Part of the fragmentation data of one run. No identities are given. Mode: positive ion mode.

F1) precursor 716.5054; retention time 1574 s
**major [over 10%]** 575.5009 / 576.5026 / 716.5161
**minor [up to 10%]** 577.5083 / 714.4986 / 109.0982 / 280.2646 / 339.2852 / 95.0856 / 578.5045

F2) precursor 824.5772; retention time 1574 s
**major [over 10%]** 824.5660 / 424.2976 / 568.1068 / 808.5408 / 441.3009 / 308.1104 / 307.1040 / 567.1210 / 811.5536 / 260.9963

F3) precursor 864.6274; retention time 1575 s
**major [over 10%]** 848.5876 / 851.5583 / 677.3762 / 390.2989 / 432.3503 / 271.9432 / 700.9696 / 282.0368 / 464.4085 / 398.2939

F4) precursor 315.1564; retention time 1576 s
**major [over 10%]** 315.1597 / 313.3526 / 279.2318 / 313.2080
**minor [up to 10%]** 284.0885 / 95.0818 / 296.2797 / 159.0613 / 299.2516 / 86.0979

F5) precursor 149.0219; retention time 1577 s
**major [over 10%]** 121.0263 / 134.4138 / 111.0351
**minor [up to 10%]** 54.5499 / 120.9510

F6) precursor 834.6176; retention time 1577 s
**major [over 10%]** 818.5856 / 819.5713 / 820.4163 / 343.1135 / 300.7065 / 817.5921 / 437.1180 / 739.9905 / 549.1476 / 315.2065

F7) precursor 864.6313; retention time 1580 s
**major [over 10%]** 848.5914 / 358.1486 / 343.1409 / 423.3207 / 613.3893 / 763.8970 / 592.2354 / 320.2602 / 430.2010 / 433.3258

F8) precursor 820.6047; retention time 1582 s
**major [over 10%]** 820.5978 / 804.5803 / 803.5781 / 357.1418
**minor [up to 10%]** 805.5880 / 423.3211 / 397.2705 / 415.2243 / 760.4785 / 133.0887

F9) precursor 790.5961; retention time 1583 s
**major [over 10%]** 790.5845 / 773.5521 / 774.5674
**minor [up to 10%]** 605.5401 / 441.2772 / 591.3505 / 133.0843 / 658.4084 / 273.2395 / 327.2428

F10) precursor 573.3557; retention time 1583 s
**major [over 10%]** 105.0689 / 570.4583 / 553.4282 / 103.0486 / 106.0706 / 309.1889 / 321.2310 / 385.2053 / 571.4319 / 517.3792

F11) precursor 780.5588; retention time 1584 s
**major [over 10%]** 763.5127 / 379.3113 / 261.2177 / 305.2495 / 309.1789 / 485.3421 / 764.5439 / 343.2464 / 325.1722 / 306.2434

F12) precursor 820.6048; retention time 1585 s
**major [over 10%]** 820.5991 / 804.5848 / 803.5668
**minor [up to 10%]** 805.5716 / 117.0885 / 760.4837 / 353.2109 / 354.2234 / 424.3038 / 817.7211

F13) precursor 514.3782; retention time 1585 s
**major [over 10%]** 133.0855 / 512.3135 / 309.1906 / 503.2976 / 315.2826 / 131.0654 / 353.2162 / 327.2151 / 271.2657 / 498.3651

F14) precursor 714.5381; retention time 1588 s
**major [over 10%]** 575.5014 / 576.5034 / 714.5292
**minor [up to 10%]** 712.4708 / 697.5107 / 577.5065 / 280.2643 / 107.0855 / 109.1011 / 95.0798

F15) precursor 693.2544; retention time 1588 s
**major [over 10%]** 549.4818 / 550.4935 / 420.0719 / 261.0081 / 675.4579 / 160.0742 / 551.4920 / 676.4606 / 262.0139 / 691.5362

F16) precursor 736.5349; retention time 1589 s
**major [over 10%]** 719.4975 / 733.5417 / 734.5242 / 593.5430 / 720.4963 / 120.9651 / 551.4941 / 594.5479 / 423.3010 / 721.5130

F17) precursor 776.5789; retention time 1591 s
**major [over 10%]** 776.5742 / 759.5468 / 760.5499
**minor [up to 10%]** 301.2680 / 761.5464 / 591.3652 / 133.0866 / 465.3379 / 302.2713 / 397.2532

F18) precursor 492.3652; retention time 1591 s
**major [over 10%]** 315.2910 / 133.0838 / 490.2928 / 309.1868 / 89.0553 / 399.2467 / 357.1516 / 283.1734 / 105.0671 / 415.2551

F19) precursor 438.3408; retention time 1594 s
**major [over 10%]** 103.0370 / 357.1454 / 438.3376 / 421.3470 / 121.0799 / 133.0920 / 298.0886 / 405.3011 / 301.1230 / 277.0404

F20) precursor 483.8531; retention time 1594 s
**major [over 10%]** 297.1548 / 103.0377 / 465.3754 / 283.1824 / 466.3534 / 482.3486 / 397.2681 / 280.1526 / 481.2169 / 298.1441

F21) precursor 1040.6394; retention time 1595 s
**major [over 10%]** 1040.6245 / 105.0673 / 329.1957
**minor [up to 10%]** 357.1386 / 477.1774 / 1024.6317 / 133.0945 / 106.0743 / 582.3206 / 399.2929

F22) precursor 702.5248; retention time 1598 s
**major [over 10%]** 702.5280 / 685.5057
**minor [up to 10%]** 686.5077 / 103.0353 / 503.3100 / 687.5286 / 315.2876 / 353.2026 / 551.5002 / 700.5417

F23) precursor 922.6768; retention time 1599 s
**major [over 10%]** 760.4690 / 423.2961 / 483.3304 / 520.8395 / 603.2278 / 480.1171 / 133.1027 / 307.2755 / 487.2714 / 576.3461

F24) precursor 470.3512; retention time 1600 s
**major [over 10%]** 277.0016 / 283.1766 / 133.0789 / 468.4522 / 299.2495 / 278.9980 / 303.2272 / 451.3560 / 368.3394 / 353.2220

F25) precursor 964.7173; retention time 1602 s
**major [over 10%]** 964.7111 / 949.6586 / 512.0987 / 430.0778 / 279.0925 / 340.4008 / 579.3503 / 654.1880 / 357.0105 / 272.1010

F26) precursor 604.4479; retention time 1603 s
**major [over 10%]** 573.4025 / 604.4440 / 587.4133 / 574.4064 / 588.4124 / 447.2575 / 291.2321 / 305.2542
**minor [up to 10%]** 335.2604 / 589.4153

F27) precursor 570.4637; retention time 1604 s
**major [over 10%]** 553.4235 / 568.4581 / 570.4643 / 368.3505 / 371.2305 / 554.4298 / 311.2905 / 369.3525 / 315.2829 / 327.2048

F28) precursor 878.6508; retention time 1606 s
**major [over 10%]** 863.6049 / 357.1448 / 862.6322 / 636.3887 / 353.2169 / 680.3997 / 153.0850 / 291.1126 / 691.5720 / 872.1207

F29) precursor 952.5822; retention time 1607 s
**major [over 10%]** 105.0718 / 357.1469 / 270.0862 / 330.1857 / 658.4590 / 110.0577 / 894.4870 / 407.6978 / 635.3164 / 833.4612

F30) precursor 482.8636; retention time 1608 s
**major [over 10%]** 283.1670 / 465.3766 / 439.3243 / 390.1227 / 480.3242 / 466.3849 / 105.0631 / 481.2878 / 421.3463 / 311.2655

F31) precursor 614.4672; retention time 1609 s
**major [over 10%]** 597.4508 / 614.4744 / 598.4603 / 415.2540
**minor [up to 10%]** 599.4412 / 533.3569 / 315.2862 / 133.0808 / 397.2409 / 429.2390

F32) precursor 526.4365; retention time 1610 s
**major [over 10%]** 327.2022 / 509.4029 / 510.3996 / 315.2950 / 524.5405 / 357.1437 / 283.1807
**minor [up to 10%]** 524.3245 / 507.1898 / 317.1320

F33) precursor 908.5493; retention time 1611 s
**major [over 10%]** 373.1074 / 357.1524 / 105.0768 / 892.5480 / 497.1128 / 441.2679 / 449.1084 / 274.1855 / 103.0705 / 553.2035

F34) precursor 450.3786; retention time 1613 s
**major [over 10%]** 435.3271 / 103.0616 / 305.1011 / 432.1464 / 145.1219 / 133.0897 / 333.2949 / 325.2664 / 285.0676 / 374.1281

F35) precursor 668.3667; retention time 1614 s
**major [over 10%]** 668.3668 / 636.3402 / 357.1442 / 665.4384 / 495.4435 / 666.4467 / 637.3409 / 307.2675 / 336.1586 / 608.3466

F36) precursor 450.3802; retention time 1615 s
**major [over 10%]** 145.1238 / 103.0363 / 305.1005 / 450.3833 / 433.3294 / 435.3275 / 133.0943 / 146.1315 / 105.0652 / 281.1678

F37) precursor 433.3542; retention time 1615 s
**major [over 10%]** 414.3199 / 105.0638 / 419.3316 / 431.2585 / 391.1872 / 390.3243 / 291.1828 / 394.2888 / 328.1240 / 373.1065

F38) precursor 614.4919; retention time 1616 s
**major [over 10%]** 614.4835 / 597.4561 / 415.2505 / 598.4586 / 315.2810 / 416.2595
**minor [up to 10%]** 133.0854 / 561.4899 / 599.4624 / 371.2223

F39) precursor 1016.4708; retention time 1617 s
**major [over 10%]** 345.1538 / 431.1927 / 327.1435 / 155.0693 / 603.2722 / 539.2126 / 413.1826 / 432.1972 / 557.2147 / 517.2264

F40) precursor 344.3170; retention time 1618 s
**major [over 10%]** 106.0843 / 344.3134 / 283.2582 / 326.3028
**minor [up to 10%]** 284.2697 / 107.0861 / 342.2571 / 327.3019 / 342.3922 / 102.0469

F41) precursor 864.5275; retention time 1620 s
**major [over 10%]** 357.1495 / 109.0935 / 473.3432 / 104.9460 / 358.2130 / 403.2477 / 640.2915 / 850.5919 / 405.0681 / 105.0528

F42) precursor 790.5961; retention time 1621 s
**major [over 10%]** 790.5854 / 773.5572 / 774.5657
**minor [up to 10%]** 605.5382 / 775.5675 / 591.3588 / 425.2069 / 315.2906 / 773.8098 / 389.2522

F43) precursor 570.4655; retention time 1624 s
**major [over 10%]** 553.4265 / 570.4592 / 371.2273 / 568.4523 / 554.4318 / 315.2870 / 327.1991 / 372.2282
**minor [up to 10%]** 311.2947 / 368.3570

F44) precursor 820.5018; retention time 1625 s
**major [over 10%]** 820.5010 / 105.0716 / 329.1792 / 357.1564 / 403.2379 / 804.4890 / 425.1886 / 106.0678 / 805.4772 / 699.3965

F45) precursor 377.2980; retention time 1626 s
**major [over 10%]** 341.2631 / 375.2840 / 101.0564 / 344.1876 / 359.2784 / 291.1967 / 314.2845 / 118.0572 / 283.1004 / 374.3222

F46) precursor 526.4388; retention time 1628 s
**major [over 10%]** 509.4018 / 327.2020 / 526.4318 / 510.4075 / 328.2049 / 133.0892
**minor [up to 10%]** 315.2861 / 511.4078 / 465.3697 / 524.5148

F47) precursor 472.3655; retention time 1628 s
**major [over 10%]** 291.2280 / 315.1811 / 329.1944 / 455.3321 / 311.1838 / 316.1801 / 292.2353 / 305.2495 / 121.0662
**minor [up to 10%]** 105.0753

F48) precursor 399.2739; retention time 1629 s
**major [over 10%]** 399.2763 / 357.1466
**minor [up to 10%]** 358.1462 / 397.2677 / 363.2586 / 383.1213 / 295.2294 / 109.0605 / 397.4612 / 327.0739

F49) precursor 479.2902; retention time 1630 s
**major [over 10%]** 479.2888 / 477.3146 / 461.2737 / 465.3731 / 281.1903 / 462.2791 / 283.1853 / 433.2775
**minor [up to 10%]** 109.1100 / 443.2815

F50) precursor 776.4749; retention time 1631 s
**major [over 10%]** 776.4709 / 105.0658 / 759.4532 / 655.3815 / 760.4598 / 656.3818 / 551.3268 / 315.1674 / 478.2648
**minor [up to 10%]** 463.2622

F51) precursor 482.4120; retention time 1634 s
**major [over 10%]** 283.1734 / 465.3762 / 466.3828 / 284.1788 / 480.3011
**minor [up to 10%]** 315.2833 / 480.5235 / 133.0916 / 462.2632 / 464.3641

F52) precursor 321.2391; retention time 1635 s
**major [over 10%]** 321.2392 / 287.2380
**minor [up to 10%]** 286.2280 / 108.0834 / 272.2990 / 135.0683 / 306.1092 / 319.1957 / 240.7384 / 319.7031

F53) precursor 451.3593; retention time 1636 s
**major [over 10%]** 435.3267 / 409.1852 / 449.2826 / 433.2387 / 307.1459 / 415.2072 / 343.1942 / 321.2516 / 115.0441 / 256.1780

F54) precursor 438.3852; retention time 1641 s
**major [over 10%]** 421.3503 / 392.0627 / 422.3482 / 357.1405
**minor [up to 10%]** 344.0570 / 376.0259 / 436.3554 / 315.2792 / 423.3479 / 363.0292

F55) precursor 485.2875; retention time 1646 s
**major [over 10%]** 283.1760 / 465.3755 / 284.1866 / 466.3882 / 483.2754 / 483.5336 / 467.3742 / 91.0514 / 105.0675 / 483.3953

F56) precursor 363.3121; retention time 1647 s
**major [over 10%]** 90.0653 / 89.0548 / 361.2690 / 346.1606 / 93.0655 / 344.2626 / 340.3380 / 346.2998 / 321.1366 / 123.1363

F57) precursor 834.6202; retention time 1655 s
**major [over 10%]** 834.6110 / 818.5974 / 820.4240 / 817.5892
**minor [up to 10%]** 442.2832 / 273.1912 / 799.5680 / 495.1558 / 635.4025 / 321.7654

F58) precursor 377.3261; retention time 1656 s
**major [over 10%]** 363.3080 / 375.3124 / 335.1534 / 133.0817
**minor [up to 10%]** 91.0519 / 135.0954 / 310.2342 / 145.0564 / 375.1753 / 125.1372

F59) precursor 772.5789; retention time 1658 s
**major [over 10%]** 772.5743 / 756.5580
**minor [up to 10%]** 755.5544 / 331.2433 / 423.3074 / 273.2064 / 765.8010 / 757.5517 / 303.0392 / 441.3089

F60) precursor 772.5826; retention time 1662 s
**major [over 10%]** 772.5768
**minor [up to 10%]** 755.5536 / 756.5529 / 765.8235 / 291.2177 / 332.2613 / 523.3853 / 331.2369 / 309.2356 / 757.5084

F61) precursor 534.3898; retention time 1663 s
**major [over 10%]** 531.3845 / 532.3928 / 357.1481 / 309.1865 / 303.0582 / 133.0804 / 439.2499 / 358.1476 / 518.3503
**minor [up to 10%]** 385.2567

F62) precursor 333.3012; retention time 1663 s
**major [over 10%]** 331.2094 / 105.0660 / 91.0530 / 107.0820 / 97.0668 / 109.0955 / 299.2611 / 287.1031 / 256.1106 / 317.2334

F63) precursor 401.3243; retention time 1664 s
**major [over 10%]** 399.3094 / 277.2192 / 295.2234 / 365.3069 / 278.2234
**minor [up to 10%]** 296.2242 / 119.0841 / 347.2920 / 366.3184 / 359.1612

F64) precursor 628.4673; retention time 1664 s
**major [over 10%]** 429.2325 / 628.4681 / 283.2601 / 430.2313 / 383.2066 / 103.0388 / 284.2600
**minor [up to 10%]** 397.2267 / 301.1585 / 316.1158

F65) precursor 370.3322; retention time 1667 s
**major [over 10%]** 368.4231 / 370.3278 / 106.0851 / 309.2834 / 352.3150
**minor [up to 10%]** 353.3248 / 107.0825 / 228.1977 / 310.2832 / 335.2802

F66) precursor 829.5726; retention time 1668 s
**major [over 10%]** 423.3036 / 424.3080 / 299.0667 / 829.5788 / 285.2762 / 273.1045 / 329.2917 / 355.0672 / 814.4855 / 419.2168

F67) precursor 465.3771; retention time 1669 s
**major [over 10%]** 357.1484 / 105.0741 / 463.3648 / 355.0851 / 103.0436 / 130.1557 / 96.0496 / 277.1222 / 331.2013 / 451.3602

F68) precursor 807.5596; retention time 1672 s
**major [over 10%]** 807.5483 / 357.1476 / 799.5413 / 350.2696 / 372.3036 / 329.3116 / 800.0595 / 283.1818 / 286.2711 / 318.2051

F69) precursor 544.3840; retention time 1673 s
**major [over 10%]** 285.2794 / 529.3718 / 133.0892 / 329.3010 / 101.0549 / 397.2493 / 398.2393 / 309.1902 / 117.0938 / 353.2120

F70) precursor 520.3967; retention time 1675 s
**major [over 10%]** 270.0699 / 288.0904 / 291.2251 / 117.0842 / 407.2971 / 349.2561 / 367.2641 / 404.1386 / 310.2340 / 344.0743

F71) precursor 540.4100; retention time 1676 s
**major [over 10%]** 341.1803 / 103.0352 / 295.1798 / 342.1881 / 540.4040 / 323.1745 / 538.4574
**minor [up to 10%]** 357.1487 / 297.1507 / 324.1707

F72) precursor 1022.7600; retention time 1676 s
**major [over 10%]** 1022.7515 / 712.4915
**minor [up to 10%]** 713.4746 / 1005.7225 / 117.0877 / 711.4177 / 571.4591 / 357.1416 / 550.4646 / 349.2427

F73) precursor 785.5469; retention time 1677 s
**major [over 10%]** 785.5383 / 295.6839 / 371.7802 / 285.2760 / 777.0269 / 327.7478 / 777.5345 / 117.0924 / 350.2906 / 397.2368

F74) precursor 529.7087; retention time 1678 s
**major [over 10%]** 328.2032 / 510.4039 / 327.2039 / 311.1828 / 329.2047 / 133.0848 / 291.2430 / 513.3723 / 511.4199 / 121.0656

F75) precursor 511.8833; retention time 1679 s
**major [over 10%]** 509.5358 / 477.2762 / 413.2170 / 509.3066 / 414.2125 / 510.3040 / 273.1047 / 327.2005 / 357.1503 / 91.0463

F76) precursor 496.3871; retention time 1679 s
**major [over 10%]** 297.1517 / 103.0376 / 494.5415 / 357.1473 / 105.0720 / 279.1392 / 494.3664 / 479.3849 / 109.0923 / 359.1355

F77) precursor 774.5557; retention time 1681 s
**major [over 10%]** 774.5609 / 255.2302 / 757.5294 / 758.5312
**minor [up to 10%]** 109.0951 / 721.4906 / 622.4132 / 431.3236 / 722.5538 / 739.5014

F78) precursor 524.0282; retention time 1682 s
**major [over 10%]** 327.2026 / 509.4008 / 133.0846
**minor [up to 10%]** 510.4107 / 283.1789 / 328.2078 / 315.2794 / 309.1905 / 465.3780 / 421.3492

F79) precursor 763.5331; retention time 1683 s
**major [over 10%]** 763.5305 / 755.0102 / 755.5092 / 329.3039 / 327.7625 / 349.7706 / 756.0060 / 285.2754 / 133.0892
**minor [up to 10%]** 328.2654

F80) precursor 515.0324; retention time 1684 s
**major [over 10%]** 513.3871 / 285.2710 / 133.0898 / 357.1474 / 396.2884 / 283.1783 / 358.1444 / 329.1635 / 327.2012 / 377.2888

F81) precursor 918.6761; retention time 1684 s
**major [over 10%]** 494.2605 / 582.2911 / 96.0822 / 429.2891 / 607.4791 / 462.3213 / 341.3414 / 467.2998 / 719.2444 / 522.2922

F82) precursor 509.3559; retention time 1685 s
**major [over 10%]** 373.1135 / 507.4310 / 109.0879 / 473.3028 / 363.3116 / 495.3558 / 301.1346 / 268.3027 / 477.2875 / 507.3009

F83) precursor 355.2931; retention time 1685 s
**major [over 10%]** 100.0654 / 353.2607 / 336.3059 / 99.0909 / 303.3067 / 311.3214 / 111.1109 / 318.1360 / 109.0946 / 311.2260

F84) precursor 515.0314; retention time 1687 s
**major [over 10%]** 329.3041 / 377.2047 / 309.1908 / 133.0924 / 496.3814 / 112.0902 / 512.5544 / 117.0893 / 285.2788 / 95.0826

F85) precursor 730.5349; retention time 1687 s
**major [over 10%]** 730.5301 / 255.2309 / 713.4937 / 714.5074
**minor [up to 10%]** 256.2326 / 399.1712 / 357.1443 / 715.5135 / 591.5236 / 353.2201

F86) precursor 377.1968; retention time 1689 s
**major [over 10%]** 377.1945 / 183.1052 / 95.0797 / 126.0296
**minor [up to 10%]** 109.0305 / 123.0737 / 127.0359 / 113.0247 / 109.0980 / 184.1021

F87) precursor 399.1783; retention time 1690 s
**major [over 10%]** 399.1760 / 357.1471 / 295.2292
**minor [up to 10%]** 397.3830 / 359.1527 / 358.1477 / 365.3093 / 299.1678 / 347.2852 / 277.2191

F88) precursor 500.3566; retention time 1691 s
**major [over 10%]** 500.3617 / 457.0656 / 358.1504 / 498.3312 / 445.3730 / 365.3157 / 283.1677 / 359.1978 / 105.0644 / 285.2814

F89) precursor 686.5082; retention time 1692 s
**major [over 10%]** 686.5034 / 357.1450 / 549.4845 / 495.4408 / 255.2287 / 669.4714 / 496.4445 / 358.1476 / 670.4800 / 335.1614

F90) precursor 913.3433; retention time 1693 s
**major [over 10%]** 341.1222 / 427.1904 / 291.1102 / 357.1414 / 855.3344 / 478.1056 / 283.2962 / 329.1387 / 552.1037 / 414.2348

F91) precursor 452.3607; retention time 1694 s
**major [over 10%]** 103.0369 / 450.3703 / 133.0910 / 435.3593 / 419.3098 / 415.3154 / 383.2989 / 433.3378 / 418.2659 / 437.3289

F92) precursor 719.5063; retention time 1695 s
**major [over 10%]** 576.5038 / 575.4997 / 719.4996 / 577.5085 / 710.9899
**minor [up to 10%]** 327.7583 / 711.4966 / 717.5364 / 329.3018 / 133.0866

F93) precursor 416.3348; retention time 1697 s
**major [over 10%]** 398.3243 / 380.3147 / 102.0525 / 366.2974 / 399.3275
**minor [up to 10%]** 134.0795 / 365.3061 / 277.2149 / 416.3352 / 381.3239

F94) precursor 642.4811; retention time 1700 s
**major [over 10%]** 642.4752 / 255.2332 / 625.4510 / 626.4492 / 256.2335 / 387.3133
**minor [up to 10%]** 299.2519 / 639.3494 / 627.4626 / 388.3011

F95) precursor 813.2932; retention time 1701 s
**major [over 10%]** 813.2832 / 575.5064 / 381.1547 / 290.1008 / 289.0947 / 491.1065 / 549.1198 / 288.0888
**minor [up to 10%]** 492.1115 / 477.1014

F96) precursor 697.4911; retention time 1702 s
**major [over 10%]** 697.4819 / 688.9697 / 329.3017 / 285.2738 / 689.4825 / 133.0865 / 689.9775 / 295.6869 / 327.7589 / 591.3606

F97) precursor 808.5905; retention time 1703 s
**major [over 10%]** 657.4535 / 792.5638 / 281.1012 / 291.2365 / 791.6281 / 651.3269 / 534.1374 / 554.2284 / 653.4821 / 109.1118

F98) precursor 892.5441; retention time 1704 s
**major [over 10%]** 486.3171 / 299.2177 / 672.4089 / 112.0397 / 487.3210 / 485.3061 / 560.2702 / 673.3751 / 746.3647 / 858.5138

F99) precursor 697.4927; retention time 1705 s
**major [over 10%]** 697.4843 / 688.9745 / 689.4760 / 285.2777 / 329.3029 / 133.0845 / 327.7606 / 328.2609 / 590.8678 / 309.1901

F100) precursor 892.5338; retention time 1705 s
**major [over 10%]** 299.2211 / 486.3109 / 111.0391 / 672.4118 / 300.2280 / 673.4074 / 432.2363 / 413.1774 / 485.3093 / 270.0222

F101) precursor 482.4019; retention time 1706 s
**major [over 10%]** 283.1743 / 465.3788 / 284.1795 / 466.3830
**minor [up to 10%]** 133.0852 / 480.5158 / 271.2636 / 315.2853 / 480.3474 / 421.3537

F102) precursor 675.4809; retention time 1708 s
**major [over 10%]** 675.4751 / 285.2753 / 133.0836 / 327.7617 / 329.2997 / 666.9647 / 330.2095 / 353.2132 / 667.4548 / 667.9557

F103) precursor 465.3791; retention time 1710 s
**major [over 10%]** 463.3295 / 447.3555 / 420.1075 / 304.0957 / 105.0728 / 335.1396 / 427.3493 / 396.3174 / 319.2963 / 396.1450

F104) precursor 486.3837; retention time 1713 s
**major [over 10%]** 335.2567 / 291.2321 / 469.3467 / 467.3738 / 267.1628 / 107.0775 / 470.3583 / 91.0503 / 121.0690 / 292.2549

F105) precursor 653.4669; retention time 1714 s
**major [over 10%]** 285.2737 / 329.3004 / 133.0867 / 327.7596 / 353.2177 / 651.4526 / 275.2198 / 546.8468 / 265.1687 / 645.4377

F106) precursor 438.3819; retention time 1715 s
**major [over 10%]** 421.3480 / 357.1486 / 422.3541 / 133.0839 / 399.1720
**minor [up to 10%]** 423.3568 / 363.3156 / 358.1446 / 403.3324 / 398.1763

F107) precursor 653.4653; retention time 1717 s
**major [over 10%]** 133.0841 / 285.2785 / 653.4580 / 329.3012 / 644.9445 / 645.4517 / 353.2183 / 265.1629 / 309.1895 / 327.7575

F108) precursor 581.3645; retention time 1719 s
**major [over 10%]** 581.3646
**minor [up to 10%]** 579.3834 / 368.3463 / 311.2935 / 287.0654 / 579.6135 / 341.2824 / 299.3529 / 288.0844 / 111.0376

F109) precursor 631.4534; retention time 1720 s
**major [over 10%]** 413.3776 / 414.3815 / 493.3862 / 395.3655 / 396.3641 / 285.2756 / 309.1870 / 329.2977 / 353.2137 / 133.0836

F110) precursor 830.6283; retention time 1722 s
**major [over 10%]** 830.6219 / 355.0553 / 814.5909 / 299.0677 / 356.0689 / 577.5298 / 484.3640 / 350.2800 / 356.1981 / 418.1360

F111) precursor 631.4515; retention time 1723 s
**major [over 10%]** 133.0841 / 329.3047 / 285.2736 / 413.3750 / 309.1873 / 414.3753 / 493.3828 / 353.2163 / 631.4503 / 622.9371

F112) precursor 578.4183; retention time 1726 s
**major [over 10%]** 578.4139
**minor [up to 10%]** 415.2329 / 327.2560 / 416.2352 / 111.0412 / 341.2643 / 541.3799 / 101.0566 / 368.3488 / 129.0522

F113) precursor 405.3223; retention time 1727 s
**major [over 10%]** 405.3188 / 403.2825 / 255.2300 / 107.0842 / 96.0430 / 292.1984 / 109.0964 / 370.2988 / 382.2317 / 95.0384

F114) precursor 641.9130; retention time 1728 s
**major [over 10%]** 330.2093 / 640.3807 / 627.4521 / 639.4214 / 283.2537 / 599.4238 / 413.3796 / 459.2740 / 445.3882 / 384.2234

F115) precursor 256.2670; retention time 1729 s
**major [over 10%]** 102.0923
**minor [up to 10%]** 121.0935 / 125.0974 / 88.0668 / 109.0995 / 100.0683 / 219.9169 / 144.1403 / 95.0893

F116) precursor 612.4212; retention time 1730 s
**major [over 10%]** 133.0846 / 285.2767 / 329.3024 / 340.2828 / 309.1874 / 353.2195 / 117.0887 / 415.2478 / 265.1695 / 597.4572

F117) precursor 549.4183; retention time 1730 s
**major [over 10%]** 117.0893 / 291.2131 / 367.2645 / 107.0788 / 547.3827 / 105.0713 / 350.2753 / 425.3040 / 407.2997 / 353.2125

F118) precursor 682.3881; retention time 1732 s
**major [over 10%]** 682.3873 / 495.4402 / 650.3528 / 496.4423 / 335.1603 / 357.1442 / 590.3355 / 486.2870
**minor [up to 10%]** 651.3574 / 336.1579

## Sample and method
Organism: Paracoccus homiensis
Acquired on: micrOTOF-Q II
Extract: ethyl acetate
Method: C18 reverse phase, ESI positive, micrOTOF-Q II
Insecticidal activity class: C
Material: bacterial culture extract
Medium: A1 liquid medium
Study: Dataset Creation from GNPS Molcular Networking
